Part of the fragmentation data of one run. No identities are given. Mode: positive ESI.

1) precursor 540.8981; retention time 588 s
194.087=110
200.953=999
226.954=156
263.172=104
265.148=102
310.937=110
349.263=101
370.206=108
467.384=106
475.325=101

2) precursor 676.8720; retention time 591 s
158.963=175
200.953=999
226.954=333
279.131=200
329.244=189
336.929=938
360.874=180
640.431=203
673.339=180
674.615=175

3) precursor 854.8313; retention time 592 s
226.952=999
244.980=179
362.935=300
430.921=266
446.900=197
447.913=224
603.876=212
674.801=173
692.807=321
733.228=182

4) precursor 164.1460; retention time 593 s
104.030=109
118.068=120
120.080=548
121.085=112
132.077=131
134.096=999
135.106=879
136.109=221
148.042=109
149.118=187

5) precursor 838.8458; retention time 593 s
226.953=999
281.136=166
295.969=147
331.155=310
331.672=147
362.927=215
394.305=155
430.916=961
498.906=301
566.886=269

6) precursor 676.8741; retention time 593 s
135.001=170
200.952=999
202.961=199
226.951=530
247.913=160
270.984=268
336.926=600
457.324=157
467.544=160
514.882=165

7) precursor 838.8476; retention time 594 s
226.953=821
294.942=242
362.927=999
430.911=856
431.917=221
498.895=703
527.867=178
566.889=194
607.797=175
632.787=191

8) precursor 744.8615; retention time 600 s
200.953=574
201.951=162
226.953=704
270.975=162
277.003=152
295.937=187
336.928=999
404.919=547
472.891=225
583.878=157

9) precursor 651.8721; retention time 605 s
106.952=211
200.959=303
226.954=999
237.116=196
243.937=227
308.905=193
310.924=383
339.301=242
362.939=196
584.855=211

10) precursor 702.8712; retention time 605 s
158.963=173
226.953=999
227.958=91
294.941=110
295.941=85
362.926=327
363.933=71
422.215=62
451.888=66
699.421=76

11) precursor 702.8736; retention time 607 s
135.003=52
158.964=144
162.019=57
226.951=999
294.943=180
362.925=242
363.927=59
430.912=164
484.867=51
699.458=51

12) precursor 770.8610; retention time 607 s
158.964=228
184.075=244
200.954=125
226.952=999
228.961=141
294.940=180
323.212=131
362.930=565
382.312=131
430.917=761

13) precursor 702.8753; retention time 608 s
158.964=188
226.951=999
294.934=80
301.220=65
336.929=55
362.928=257
430.912=94
480.154=63
594.816=59
634.877=60

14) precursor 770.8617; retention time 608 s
184.076=99
226.953=999
294.936=131
311.934=104
362.927=638
363.934=148
364.934=99
430.912=463
469.374=94
498.896=125

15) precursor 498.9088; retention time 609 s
90.980=92
138.065=109
140.143=145
158.965=999
159.970=97
226.953=644
230.937=92
248.939=95
252.962=107
294.936=94

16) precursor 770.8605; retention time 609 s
158.964=260
184.071=97
226.951=999
294.940=117
362.926=414
430.917=357
432.919=101
498.904=139
610.879=94
706.143=104

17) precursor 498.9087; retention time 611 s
90.979=101
158.965=999
190.934=61
226.952=701
227.954=106
252.872=61
298.912=58
428.731=59
496.333=92
496.417=69

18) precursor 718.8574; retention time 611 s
158.963=331
200.955=277
226.954=999
242.934=271
243.942=232
270.985=190
271.126=175
311.015=177
378.918=376
534.850=201

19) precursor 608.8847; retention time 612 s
129.988=126
135.000=219
172.985=136
200.953=999
226.955=170
265.962=170
270.978=383
332.868=111
336.925=264
353.194=111

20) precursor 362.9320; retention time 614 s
109.064=230
121.099=222
137.055=199
137.134=241
158.966=999
179.147=214
226.953=211
230.057=398
232.062=199
322.258=222

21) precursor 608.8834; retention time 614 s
200.954=999
202.990=112
226.954=168
227.955=171
270.974=182
336.930=139
367.894=112
404.920=108
606.328=110
606.382=133

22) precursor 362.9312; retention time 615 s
90.975=333
104.967=370
111.079=339
158.966=999
176.971=364
226.951=308
299.175=425
303.188=302
331.262=271
361.244=271

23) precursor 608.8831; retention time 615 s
135.007=148
158.964=122
200.952=999
226.954=244
265.970=95
310.937=81
336.930=257
340.912=82
379.931=85
418.906=88

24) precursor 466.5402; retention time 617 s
129.986=999
133.104=802
136.061=590
158.960=787
214.251=605
253.078=787
334.948=969
399.187=787
464.179=666
464.355=590

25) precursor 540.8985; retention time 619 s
135.003=551
153.018=107
158.961=126
200.951=999
226.952=141
255.121=125
257.096=108
265.961=179
310.999=141
539.326=112

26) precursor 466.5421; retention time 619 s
129.985=999
164.080=666
197.977=731
214.260=677
240.915=538
242.288=451
246.907=656
264.934=656
321.118=505
463.566=462

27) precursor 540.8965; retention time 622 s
129.985=183
135.005=113
158.969=177
200.952=999
226.956=266
270.968=97
339.143=136
420.851=95
471.365=107
521.577=95

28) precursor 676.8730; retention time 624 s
135.003=299
158.963=325
200.952=999
226.950=444
265.958=183
268.937=290
336.930=956
362.927=186
434.896=192
643.455=183

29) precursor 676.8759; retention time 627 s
135.002=142
200.954=999
226.953=554
265.963=279
270.977=117
325.065=117
336.929=418
362.934=142
375.927=121
404.917=175

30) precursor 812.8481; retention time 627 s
150.122=240
158.966=298
226.953=900
265.967=441
270.972=294
271.005=240
336.931=999
362.923=332
401.935=298
498.890=267

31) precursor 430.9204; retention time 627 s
90.977=82
158.965=999
181.082=82
183.911=75
221.075=85
226.951=362
317.222=69
387.184=79
429.250=104
429.319=220

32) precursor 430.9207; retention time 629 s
90.977=149
158.938=100
158.965=999
159.144=112
159.963=87
160.970=157
226.952=441
233.979=80
296.941=108
428.351=89

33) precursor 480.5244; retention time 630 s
127.111=788
158.966=718
229.233=957
230.929=844
237.113=999
249.180=675
255.128=760
279.160=732
343.220=648
421.214=675

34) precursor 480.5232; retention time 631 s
158.966=816
218.923=982
226.950=999
256.267=666
336.948=516
343.126=683
352.970=549
413.206=633
441.299=749
478.294=566

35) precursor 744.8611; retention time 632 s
158.965=450
200.952=476
226.952=797
265.971=311
270.979=589
294.939=304
336.929=665
404.914=999
472.911=255
692.811=331

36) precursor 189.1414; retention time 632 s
134.097=999
135.103=153
148.108=156
149.120=400
150.127=176
160.112=161
161.111=171
174.122=319
175.117=192
189.140=169

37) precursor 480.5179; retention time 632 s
230.930=131
242.292=120
256.258=151
279.121=122
310.075=131
314.079=124
325.065=124
343.213=129
362.111=124
480.511=999

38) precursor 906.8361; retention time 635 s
158.968=203
226.951=537
265.957=203
362.927=476
430.919=770
431.905=145
498.903=999
566.889=334
736.773=140
770.850=166

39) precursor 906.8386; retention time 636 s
158.964=202
208.948=179
226.950=999
294.938=237
362.932=794
430.915=786
498.910=704
566.887=247
746.750=184
761.522=181

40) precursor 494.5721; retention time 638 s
158.961=173
159.966=75
226.949=76
242.276=135
249.105=73
357.153=114
391.448=92
424.172=79
492.261=90
494.566=999

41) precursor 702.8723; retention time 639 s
158.964=141
200.956=48
226.952=999
238.066=40
294.942=172
362.926=195
363.924=48
430.914=110
498.907=57
505.887=39

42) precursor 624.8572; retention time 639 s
158.964=229
189.126=210
216.927=297
218.918=219
226.951=999
326.900=187
341.363=206
354.972=190
503.906=219
561.367=210

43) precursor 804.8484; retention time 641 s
158.966=150
226.952=999
227.948=214
242.931=167
381.289=174
395.886=154
430.919=304
566.908=160
598.888=187
708.794=194

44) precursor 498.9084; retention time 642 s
90.976=55
158.964=999
159.972=61
176.974=54
226.951=498
250.873=52
366.908=49
495.584=58
496.367=50
496.569=173

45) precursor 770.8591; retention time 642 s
184.069=65
200.967=63
226.951=999
227.955=71
294.941=152
362.927=467
363.922=97
430.913=376
431.920=95
498.897=82

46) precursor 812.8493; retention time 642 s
150.128=357
226.950=999
270.971=402
297.140=284
362.927=353
404.915=280
472.900=463
608.874=524
668.830=284
745.617=325

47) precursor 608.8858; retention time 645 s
135.000=138
158.967=187
200.953=999
226.952=205
244.926=81
270.983=194
298.910=102
333.082=80
336.923=330
514.889=81

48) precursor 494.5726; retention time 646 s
104.870=29
119.056=35
158.968=38
197.974=35
200.954=32
223.121=29
268.295=39
271.332=32
407.313=38
494.567=999

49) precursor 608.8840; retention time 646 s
135.002=154
151.983=100
200.953=999
226.955=200
265.958=97
270.976=171
322.897=90
336.925=178
365.226=90
582.840=87

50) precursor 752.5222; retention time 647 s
158.965=290
221.114=482
226.953=471
245.115=999
247.121=162
346.042=145
349.198=301
403.280=465
404.289=265
553.386=156

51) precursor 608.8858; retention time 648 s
135.007=83
200.952=999
201.954=108
226.953=252
227.960=81
263.121=80
266.983=76
270.974=182
336.929=208
367.180=89

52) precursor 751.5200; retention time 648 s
226.951=349
245.116=787
349.201=999
350.202=552
371.216=188
403.280=552
404.292=408
553.378=196
710.386=219
731.459=196

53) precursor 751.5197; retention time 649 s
226.953=197
245.115=184
270.976=148
349.200=999
350.207=242
369.174=146
371.231=151
403.284=423
404.288=126
565.824=131

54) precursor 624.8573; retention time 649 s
158.966=240
197.977=170
200.954=439
216.921=592
226.950=999
339.158=159
404.911=205
546.819=159
600.056=154
622.403=154

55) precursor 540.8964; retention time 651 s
131.988=94
135.005=205
158.971=76
181.090=129
197.991=94
200.953=999
228.965=101
270.979=82
283.051=78
336.930=92

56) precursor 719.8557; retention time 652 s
153.097=143
158.959=163
226.952=999
242.930=403
249.174=151
310.001=171
310.930=228
362.917=232
378.907=185
539.282=146

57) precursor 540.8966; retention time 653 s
132.990=96
136.008=83
158.964=138
200.953=999
230.930=81
265.958=86
268.947=92
270.977=79
271.981=133
511.773=89

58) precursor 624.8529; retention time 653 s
137.059=158
158.966=207
200.949=246
216.923=180
218.920=175
226.951=999
352.901=175
394.905=166
419.023=188
623.032=183

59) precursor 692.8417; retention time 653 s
158.963=215
218.919=263
226.949=999
352.898=358
366.899=252
420.881=201
421.899=160
472.890=174
472.920=198
650.070=185

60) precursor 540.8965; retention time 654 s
132.985=171
135.005=306
158.967=137
200.952=999
201.963=141
226.956=173
230.925=144
359.271=153
398.862=141
538.246=150

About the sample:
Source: Acropora yongei
Mass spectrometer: maXis
Preparation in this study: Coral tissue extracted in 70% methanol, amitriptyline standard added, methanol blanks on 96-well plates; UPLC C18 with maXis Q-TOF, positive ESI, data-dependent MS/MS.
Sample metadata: material: coral tissue extract; method: C18 UPLC, positive ESI, maXis Q-TOF; extract: 70% methanol
Data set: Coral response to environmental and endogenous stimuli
